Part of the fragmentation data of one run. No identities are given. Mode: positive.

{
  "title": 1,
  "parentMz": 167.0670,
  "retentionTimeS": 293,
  "data": [[107.048, 18], [108.055, 13], [109.027, 47], [109.064, 19], [122.034, 18], [123.043, 10], [124.050, 100], [125.056, 9], [137.059, 16], [139.073, 95]]
}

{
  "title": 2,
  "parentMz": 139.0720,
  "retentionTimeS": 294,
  "data": [[108.052, 16], [109.027, 68], [109.064, 25], [113.032, 7], [114.967, 7], [123.040, 17], [124.049, 100], [128.065, 6], [130.009, 7], [139.068, 8]]
}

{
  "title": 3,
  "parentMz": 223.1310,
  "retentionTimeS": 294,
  "data": [[167.068, 18], [191.104, 100], [192.108, 14], [223.130, 49]]
}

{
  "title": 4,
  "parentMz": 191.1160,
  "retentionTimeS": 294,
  "data": [[121.062, 100], [131.083, 83], [135.077, 34], [137.057, 36], [147.041, 44], [161.057, 80], [162.064, 60], [163.071, 38], [163.109, 34], [176.079, 91]]
}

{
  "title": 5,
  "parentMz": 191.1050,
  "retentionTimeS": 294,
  "data": [[103.053, 55], [105.068, 49], [115.053, 83], [116.059, 68], [119.048, 71], [121.063, 71], [131.084, 42], [133.063, 45], [147.042, 75], [161.057, 100]]
}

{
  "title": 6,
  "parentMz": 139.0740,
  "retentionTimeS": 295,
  "data": [[100.955, 3], [102.012, 21], [109.027, 3], [109.064, 4], [111.082, 1], [116.970, 3], [120.023, 30], [124.048, 2], [124.053, 3], [139.073, 100]]
}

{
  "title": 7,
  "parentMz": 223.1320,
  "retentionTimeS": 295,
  "data": [[107.048, 13], [121.063, 19], [131.083, 22], [137.058, 13], [139.073, 31], [163.109, 12], [167.068, 69], [176.081, 15], [191.104, 100], [192.107, 14]]
}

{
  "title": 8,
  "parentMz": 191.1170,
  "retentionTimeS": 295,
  "data": [[103.053, 37], [107.047, 33], [115.053, 49], [116.058, 39], [119.047, 38], [121.062, 56], [133.064, 31], [137.057, 43], [147.043, 100], [161.056, 90]]
}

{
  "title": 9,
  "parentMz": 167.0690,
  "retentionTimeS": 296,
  "data": [[107.048, 11], [124.049, 8], [125.984, 14], [128.949, 48], [130.006, 36], [139.074, 79], [140.075, 5], [146.959, 5], [148.016, 8], [167.068, 100]]
}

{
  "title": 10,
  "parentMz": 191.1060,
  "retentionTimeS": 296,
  "data": [[120.081, 9], [121.066, 4], [123.045, 5], [131.087, 5], [149.063, 3], [149.096, 4], [163.074, 6], [163.111, 6], [177.057, 5], [191.106, 100]]
}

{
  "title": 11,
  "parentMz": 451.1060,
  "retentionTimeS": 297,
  "data": [[121.064, 100], [122.068, 6], [191.067, 4], [225.020, 18], [241.013, 8], [331.047, 26], [332.046, 5]]
}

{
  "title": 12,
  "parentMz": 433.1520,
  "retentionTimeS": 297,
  "data": [[102.034, 22], [107.050, 18], [110.019, 13], [167.061, 22], [185.072, 18], [325.100, 14], [339.113, 22], [340.121, 16], [420.148, 42], [433.157, 100]]
}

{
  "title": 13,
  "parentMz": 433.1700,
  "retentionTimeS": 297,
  "data": [[415.225, 100]]
}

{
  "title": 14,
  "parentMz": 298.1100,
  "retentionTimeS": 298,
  "data": [[102.034, 100], [107.036, 21], [110.020, 10], [111.040, 14], [122.060, 28], [150.057, 36], [156.012, 11], [182.027, 26], [243.066, 13], [275.104, 11]]
}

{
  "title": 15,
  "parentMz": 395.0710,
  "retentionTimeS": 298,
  "data": [[195.989, 46], [203.029, 70], [207.990, 100], [221.968, 52], [222.071, 27], [231.024, 67], [236.995, 28], [247.001, 25], [274.996, 23], [276.004, 33]]
}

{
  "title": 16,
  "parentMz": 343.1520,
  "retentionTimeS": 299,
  "data": [[109.098, 13], [199.069, 6], [231.097, 100], [232.101, 18], [249.107, 37], [250.110, 7], [269.077, 6], [303.095, 7], [325.135, 35], [326.141, 9]]
}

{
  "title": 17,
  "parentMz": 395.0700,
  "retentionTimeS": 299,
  "data": [[209.109, 5], [320.994, 100], [321.996, 19], [322.992, 14], [377.056, 8]]
}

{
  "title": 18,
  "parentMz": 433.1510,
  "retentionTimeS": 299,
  "data": [[121.063, 39], [187.088, 69], [205.097, 45], [223.050, 31], [327.101, 30], [339.103, 72], [340.114, 33], [341.120, 31], [420.136, 100], [421.142, 34]]
}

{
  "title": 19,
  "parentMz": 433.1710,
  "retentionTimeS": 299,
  "data": [[107.048, 34], [167.058, 26], [185.068, 29], [325.092, 19], [326.100, 30], [327.109, 17], [339.107, 39], [341.122, 26], [420.141, 100], [421.144, 24]]
}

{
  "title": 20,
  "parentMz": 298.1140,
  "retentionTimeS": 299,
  "data": [[109.099, 12], [161.132, 11], [206.104, 15], [257.091, 82], [257.977, 14], [258.097, 16], [275.105, 100], [280.105, 18], [281.163, 19], [283.149, 16]]
}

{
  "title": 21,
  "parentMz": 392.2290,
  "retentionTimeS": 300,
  "data": [[109.099, 38], [127.109, 10], [133.098, 10], [151.109, 8], [209.111, 17], [225.076, 16], [243.086, 7], [320.994, 100], [321.997, 15], [377.057, 8]]
}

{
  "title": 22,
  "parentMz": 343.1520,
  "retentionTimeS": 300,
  "data": [[107.047, 67], [121.025, 37], [121.062, 28], [131.047, 21], [145.062, 22], [161.056, 28], [171.077, 26], [177.050, 24], [199.069, 35], [254.052, 100]]
}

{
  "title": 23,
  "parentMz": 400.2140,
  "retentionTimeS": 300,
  "data": [[105.069, 10], [107.047, 17], [107.085, 18], [109.100, 100], [133.099, 14], [140.998, 14], [152.996, 18], [155.012, 18], [156.991, 19], [199.038, 31]]
}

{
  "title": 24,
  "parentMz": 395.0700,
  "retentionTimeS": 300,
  "data": [[109.099, 5], [127.109, 5], [133.096, 6], [151.109, 8], [209.109, 22], [210.114, 4], [320.992, 100], [321.994, 19], [322.986, 11], [377.055, 6]]
}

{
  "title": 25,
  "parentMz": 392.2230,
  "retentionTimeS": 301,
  "data": [[105.069, 27], [107.082, 10], [109.100, 100], [118.063, 21], [133.098, 35], [151.109, 15], [183.066, 10], [207.066, 26], [225.077, 39], [320.994, 18]]
}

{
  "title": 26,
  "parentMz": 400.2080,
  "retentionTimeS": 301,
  "data": [[105.067, 17], [107.083, 23], [109.099, 100], [127.109, 13], [130.999, 13], [133.098, 18], [140.996, 12], [152.997, 12], [156.991, 12], [199.039, 22]]
}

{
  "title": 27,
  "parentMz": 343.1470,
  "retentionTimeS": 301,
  "data": [[107.047, 30], [121.026, 39], [159.042, 16], [171.078, 25], [173.058, 21], [177.050, 28], [199.072, 83], [202.058, 17], [231.097, 62], [269.077, 100]]
}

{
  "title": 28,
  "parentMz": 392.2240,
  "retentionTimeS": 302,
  "data": [[105.067, 24], [107.083, 12], [109.099, 100], [110.103, 8], [118.062, 16], [133.099, 37], [151.109, 19], [153.018, 9], [207.066, 19], [225.074, 8]]
}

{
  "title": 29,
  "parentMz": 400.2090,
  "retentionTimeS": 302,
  "data": [[109.100, 13], [127.110, 28], [151.109, 9], [169.120, 20], [187.130, 37], [301.070, 7], [307.153, 22], [308.153, 5], [367.153, 6], [400.213, 100]]
}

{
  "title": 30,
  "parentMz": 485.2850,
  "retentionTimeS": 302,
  "data": [[109.100, 58], [145.005, 30], [153.021, 19], [171.031, 16], [183.030, 20], [183.066, 27], [199.097, 31], [207.066, 64], [225.077, 100], [243.087, 23]]
}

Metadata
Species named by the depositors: Fungus from Brazilian amazon
Mass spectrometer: Xevo G2-S QTof
Method: Xevo G2-S QTof
Setting: Brazilian Amazon
Dataset: Metabolomic of Fungus from Brazilian amazon
MassIVE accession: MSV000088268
